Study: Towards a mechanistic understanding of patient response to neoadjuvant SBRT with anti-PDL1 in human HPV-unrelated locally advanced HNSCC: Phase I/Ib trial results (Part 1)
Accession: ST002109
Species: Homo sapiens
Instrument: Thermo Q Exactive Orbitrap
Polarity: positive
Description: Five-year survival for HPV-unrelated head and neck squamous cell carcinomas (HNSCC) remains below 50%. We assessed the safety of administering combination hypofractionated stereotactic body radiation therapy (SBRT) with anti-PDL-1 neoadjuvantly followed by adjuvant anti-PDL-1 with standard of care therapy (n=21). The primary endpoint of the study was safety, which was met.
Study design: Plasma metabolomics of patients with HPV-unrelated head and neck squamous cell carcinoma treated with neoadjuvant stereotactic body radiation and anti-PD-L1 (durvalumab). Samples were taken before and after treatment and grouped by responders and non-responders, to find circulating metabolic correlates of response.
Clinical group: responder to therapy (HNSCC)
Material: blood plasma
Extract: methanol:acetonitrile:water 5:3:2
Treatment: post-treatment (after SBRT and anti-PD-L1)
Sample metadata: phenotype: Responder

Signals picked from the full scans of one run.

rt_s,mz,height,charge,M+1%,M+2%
105,103.051,9.8e4,-,-,-
105,358.207,7.6e4,-,-,-
105,142.050,6.4e4,-,-,-
105,171.101,6.0e4,-,-,-
105,202.144,5.5e4,-,-,-
105,99.081,5.3e4,-,-,-
105,157.086,4.7e4,-,-,-
105,88.040,2.5e5,-,-,-
105,174.112,2.0e5,-,-,-
105,293.235,1.4e5,-,-,-
105,69.046,1.3e5,-,-,-
105,128.107,1.2e5,-,-,-
105,139.075,1.2e5,-,-,-
105,263.139,1.2e5,-,-,-
105,127.050,1.1e5,-,-,-
105,266.139,9.5e4,-,-,-
105,164.067,9.3e4,-,-,-
105,154.086,8.6e4,-,-,-
105,144.982,6.6e4,-,-,-
105,139.086,6.3e4,-,-,-
105,169.086,6.2e4,-,-,-
105,155.154,5.7e4,-,-,-
105,97.065,4.7e4,-,-,-
106,130.159,3.1e5,-,-,-
106,280.154,2.9e5,-,-,-
106,432.280,2.8e5,-,-,-
106,153.127,1.7e5,-,-,-
106,132.044,1.3e5,-,-,-
106,187.041,1.2e5,-,-,-
106,97.992,1.2e5,-,-,-
106,190.050,1.1e5,-,-,-
106,127.075,9.7e4,-,-,-
106,89.060,9.6e4,-,-,-
106,155.107,9.6e4,-,-,-
106,167.107,9.4e4,-,-,-
106,167.998,8.6e4,-,-,-
106,131.053,8.4e4,-,-,-
106,135.117,8.3e4,-,-,-
106,143.107,8.2e4,-,-,-
106,225.098,7.6e4,-,-,-
106,183.102,7.2e4,-,-,-
106,185.117,6.2e4,-,-,-
106,157.122,5.9e4,-,-,-
106,264.089,5.1e4,-,-,-
106,83.082,5.0e4,-,-,-
106,114.128,2.5e5,-,-,-
106,190.144,1.4e5,-,-,-
106,82.066,8.2e4,-,-,-
106,85.068,5.5e4,-,-,-
106,112.040,4.9e4,-,-,-
107,737.508,2.2e5,3,120,-
107,241.203,2.8e5,-,-,-
107,737.953,2.8e5,-,-,-
107,737.393,2.7e5,3,128,-
107,829.570,1.8e5,-,-,-
107,285.006,1.5e5,-,-,-
107,141.091,1.3e5,-,-,-
107,212.118,2.8e5,-,-,-
107,260.185,2.3e5,-,-,-
108,124.112,3.0e5,-,-,-
108,453.343,2.3e5,-,-,-
108,153.091,2.3e5,-,-,-
108,304.212,2.2e5,-,-,-
108,125.096,1.9e5,-,-,-
108,290.305,1.8e5,-,-,-
108,295.930,1.7e5,-,-,-
108,292.102,1.5e5,-,-,-
109,803.162,2.7e5,-,-,-
109,144.066,2.4e5,-,-,-
109,366.139,1.8e5,-,-,-
109,121.029,1.6e5,-,-,-
110,199.144,2.2e5,-,-,-
110,851.744,1.8e5,-,-,-
110,204.105,1.5e5,-,-,-
110,317.084,1.6e5,-,-,-
110,184.133,1.4e5,-,-,-
110,211.144,2.3e5,-,-,-
110,127.112,2.2e5,-,-,-
110,119.086,2.0e5,-,-,-
110,304.175,1.7e5,-,-,-
110,389.111,1.4e5,-,-,-
110,85.085,1.2e5,-,-,-
110,257.168,9.0e4,-,-,-
110,227.154,1.6e5,-,-,-
110,164.067,1.5e5,-,-,-
110,85.067,1.0e5,-,-,-
110,218.194,8.3e4,-,-,-
111,86.061,1.2e5,-,-,-
111,330.227,8.1e4,-,-,-
111,135.080,6.8e4,-,-,-
111,100.040,6.7e4,-,-,-
111,332.243,2.7e5,-,-,-
111,300.217,1.9e5,-,-,-
111,206.081,1.7e5,-,-,-
111,373.098,1.2e5,-,-,-
111,95.044,1.1e5,-,-,-
111,480.157,1.1e5,-,-,-
111,208.039,9.7e4,-,-,-
111,125.071,9.0e4,-,-,-
111,154.086,8.6e4,-,-,-
